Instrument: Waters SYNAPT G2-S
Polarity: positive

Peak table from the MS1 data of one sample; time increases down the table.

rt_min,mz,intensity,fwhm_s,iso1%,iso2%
12.83,869.705,4.8e2,10,-,-
12.83,103.956,4.2e2,33,-,-
12.83,217.105,4.1e2,37,-,-
12.83,743.521,3.8e2,25,-,-
12.83,677.471,2.8e2,6,-,-
12.85,230.248,1.2e3,176,-,-
12.85,801.691,5.3e2,44,-,-
12.85,848.773,4.5e2,20,-,-
12.85,777.539,3.4e2,30,-,-
12.85,549.486,3.4e2,31,-,-
12.85,822.764,3.0e2,8,-,-
12.85,729.562,2.9e2,13,-,-
12.87,827.638,5.0e2,6,-,-
12.87,551.505,4.7e2,21,-,-
12.87,747.552,4.5e2,27,-,-
12.87,870.740,4.4e2,16,-,-
12.87,775.620,4.2e2,9,-,-
12.87,690.531,3.0e2,22,-,-
12.87,731.581,2.9e2,16,-,-
12.87,864.803,2.8e2,12,-,-
12.89,688.483,1.2e3,51,66,-
12.89,429.236,5.5e2,11,-,-
12.89,732.519,5.3e2,17,-,-
12.89,971.738,4.6e2,14,-,-
12.89,845.681,4.5e2,10,-,-
12.89,715.487,4.4e2,9,-,-
12.89,870.708,4.1e2,12,-,-
12.89,787.678,4.1e2,12,-,-
12.89,691.486,3.9e2,12,-,-
12.89,698.591,3.8e2,35,-,-
12.89,883.712,3.5e2,14,-,-
12.89,773.659,3.4e2,7,-,-
12.89,577.520,3.4e2,26,-,-
12.89,783.597,3.4e2,21,-,-
12.89,728.601,3.3e2,17,-,-
12.89,788.586,3.2e2,8,-,-
12.89,843.706,3.1e2,10,-,-
12.89,482.403,3.0e2,26,-,-
12.89,821.741,3.0e2,18,-,-
12.89,354.285,2.9e2,15,-,-
12.89,769.707,2.8e2,7,-,-
12.90,401.238,9.6e2,63,-,-
12.90,857.691,6.5e2,12,33,-
12.90,826.621,6.3e2,15,-,-
12.90,733.532,5.7e2,6,-,-
12.90,269.098,4.9e2,19,-,-
12.90,668.615,4.9e2,16,-,-
12.90,357.213,4.8e2,17,-,-
12.90,813.638,4.6e2,65,-,-
12.90,843.666,4.0e2,29,-,-
12.90,853.727,3.6e2,19,84,-
12.90,863.636,3.2e2,33,-,-
12.90,231.251,3.1e2,18,-,-
12.90,539.358,2.9e2,16,-,-
12.90,173.079,2.8e2,22,-,-
12.93,996.755,1.6e3,7,63,21
12.93,521.379,1.4e3,9,-,-
12.93,413.265,1.1e3,9,-,-
12.93,817.665,1.1e3,12,47,-
12.93,509.324,9.5e2,9,41,-
12.93,850.783,9.3e2,8,47,-
12.93,327.252,8.6e2,11,-,-
12.93,441.299,8.5e2,12,-,-
12.93,516.425,8.0e2,9,-,-
12.93,836.768,7.9e2,6,-,-
12.93,926.706,7.7e2,10,-,-
12.93,829.667,7.6e2,29,-,-
12.93,822.752,7.4e2,13,-,-
12.93,857.703,7.2e2,14,-,-
12.93,705.504,7.1e2,13,28,-
12.93,832.681,7.0e2,15,48,-
12.93,839.787,5.8e2,6,-,-
12.93,898.778,5.7e2,7,-,-
12.93,815.703,5.6e2,8,45,-
12.93,485.301,5.6e2,8,-,-
12.93,789.635,5.6e2,9,-,-
12.93,469.328,5.4e2,14,-,-
12.93,537.485,5.0e2,19,-,-
12.93,796.746,4.8e2,11,-,-
12.93,309.278,4.4e2,45,-,-
12.93,830.726,4.3e2,14,-,-
12.93,872.716,4.3e2,6,75,-
12.93,783.726,4.0e2,31,-,-
12.93,717.563,3.9e2,14,-,-
12.93,855.742,3.9e2,17,-,-
12.93,458.276,3.8e2,6,-,-
12.93,804.657,3.7e2,12,-,-
12.93,846.753,3.6e2,14,-,-
12.93,626.658,3.2e2,37,-,-
12.93,512.415,3.0e2,9,-,-
12.93,640.586,3.0e2,9,-,-
12.93,867.686,3.0e2,59,-,-
12.93,906.689,3.0e2,10,-,-
12.93,864.667,3.0e2,19,-,-
12.95,818.605,3.5e3,11,-,-
12.95,810.753,8.6e2,19,-,-
12.95,831.677,6.5e2,20,-,-
12.95,504.437,6.4e2,4,-,-
12.95,395.205,5.5e2,12,-,-
12.95,820.736,5.5e2,13,-,-
